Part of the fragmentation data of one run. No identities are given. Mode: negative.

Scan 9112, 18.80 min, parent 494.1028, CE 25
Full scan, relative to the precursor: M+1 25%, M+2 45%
strong (>30%): 494.103 458.127 456.130
medium (5-30%): 222.849 220.851 126.902

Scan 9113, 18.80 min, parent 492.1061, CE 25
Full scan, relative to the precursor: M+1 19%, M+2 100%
strong (>30%): 492.105 456.130
medium (5-30%): 456.201 220.851
weak (<5%): 353.297

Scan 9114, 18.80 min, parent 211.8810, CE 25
strong (>30%): 126.903
medium (5-30%): 211.881

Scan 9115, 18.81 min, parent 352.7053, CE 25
strong (>30%): 352.705 126.903
medium (5-30%): 146.937
weak (<5%): 227.853

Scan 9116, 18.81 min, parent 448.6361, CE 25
strong (>30%): 126.903
medium (5-30%): 428.411 390.428 344.853 229.204 126.007

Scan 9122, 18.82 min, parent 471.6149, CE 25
strong (>30%): 344.711
weak (<5%): 255.232

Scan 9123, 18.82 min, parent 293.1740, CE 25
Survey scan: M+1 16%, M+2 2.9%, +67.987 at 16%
strong (>30%): 293.176 236.104 221.153
medium (5-30%): 220.145 126.903

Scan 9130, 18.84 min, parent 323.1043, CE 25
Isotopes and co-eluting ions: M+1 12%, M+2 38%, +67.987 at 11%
strong (>30%): 265.146
medium (5-30%): 323.104
weak (<5%): 126.903

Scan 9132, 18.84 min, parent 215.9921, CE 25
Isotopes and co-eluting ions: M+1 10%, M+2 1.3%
strong (>30%): 215.992
weak (<5%): 157.861 144.007 125.871

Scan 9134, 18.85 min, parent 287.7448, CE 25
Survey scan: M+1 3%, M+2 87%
strong (>30%): 160.840
weak (<5%): 287.744

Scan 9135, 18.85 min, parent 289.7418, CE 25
strong (>30%): 162.837
weak (<5%): 177.912

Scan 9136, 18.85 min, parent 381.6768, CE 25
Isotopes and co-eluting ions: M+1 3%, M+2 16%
strong (>30%): 254.773
medium (5-30%): 126.903
weak (<5%): 228.954

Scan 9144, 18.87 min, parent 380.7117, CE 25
strong (>30%): 380.712 126.903

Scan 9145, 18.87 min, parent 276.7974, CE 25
strong (>30%): 276.797 126.903

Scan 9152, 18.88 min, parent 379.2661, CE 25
strong (>30%): 252.776 174.954
medium (5-30%): 184.861 144.893 126.903

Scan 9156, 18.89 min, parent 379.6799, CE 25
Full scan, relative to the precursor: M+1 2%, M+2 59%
strong (>30%): 252.776
medium (5-30%): 379.678 126.903

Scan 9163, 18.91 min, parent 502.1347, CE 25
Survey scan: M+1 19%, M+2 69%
strong (>30%): 456.129
medium (5-30%): 220.851 110.925 81.947
weak (<5%): 123.904

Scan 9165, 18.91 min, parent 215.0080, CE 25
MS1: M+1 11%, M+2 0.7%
strong (>30%): 215.008
weak (<5%): 215.056 215.047 214.959

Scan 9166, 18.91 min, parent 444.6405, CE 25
strong (>30%): 444.640 126.903
weak (<5%): 301.539 230.139 227.478 227.066 91.584

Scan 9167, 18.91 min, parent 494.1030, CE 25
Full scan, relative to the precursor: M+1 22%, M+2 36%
strong (>30%): 494.102 458.127 456.129
medium (5-30%): 463.878 222.849 220.851 168.048
weak (<5%): 271.772 114.102 102.074

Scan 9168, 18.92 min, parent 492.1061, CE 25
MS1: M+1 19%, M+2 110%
strong (>30%): 492.106 456.130
medium (5-30%): 220.851

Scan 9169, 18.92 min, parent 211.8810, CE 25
strong (>30%): 126.903
medium (5-30%): 211.881

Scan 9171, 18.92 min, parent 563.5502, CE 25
strong (>30%): 436.646
medium (5-30%): 563.550 227.460
weak (<5%): 301.536

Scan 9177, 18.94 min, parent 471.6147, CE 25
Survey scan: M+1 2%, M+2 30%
strong (>30%): 344.711

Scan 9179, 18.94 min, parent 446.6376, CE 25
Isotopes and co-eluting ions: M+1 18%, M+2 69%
strong (>30%): 126.903
medium (5-30%): 228.889
weak (<5%): 168.025 110.926

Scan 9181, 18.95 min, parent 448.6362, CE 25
strong (>30%): 448.636 126.903
medium (5-30%): 301.536 229.209 124.533
weak (<5%): 160.285 134.577 126.219

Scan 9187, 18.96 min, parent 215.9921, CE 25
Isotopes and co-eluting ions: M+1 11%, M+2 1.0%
strong (>30%): 215.991
medium (5-30%): 157.861
weak (<5%): 144.007 125.871

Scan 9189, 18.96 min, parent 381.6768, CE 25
strong (>30%): 254.773
medium (5-30%): 126.903
weak (<5%): 265.147 254.742

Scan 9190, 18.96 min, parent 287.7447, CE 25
strong (>30%): 160.840
medium (5-30%): 287.744

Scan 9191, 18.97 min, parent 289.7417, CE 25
strong (>30%): 162.837

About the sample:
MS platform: Thermo Q Exactive Plus Orbitrap
Preparation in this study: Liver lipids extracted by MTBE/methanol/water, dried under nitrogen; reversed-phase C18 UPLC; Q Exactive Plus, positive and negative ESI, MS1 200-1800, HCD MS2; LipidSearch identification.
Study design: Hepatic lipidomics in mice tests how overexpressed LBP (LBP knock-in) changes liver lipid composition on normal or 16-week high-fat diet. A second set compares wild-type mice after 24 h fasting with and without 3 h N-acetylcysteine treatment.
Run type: pooled QC
Method: negative mode, reversed phase C18
Sample: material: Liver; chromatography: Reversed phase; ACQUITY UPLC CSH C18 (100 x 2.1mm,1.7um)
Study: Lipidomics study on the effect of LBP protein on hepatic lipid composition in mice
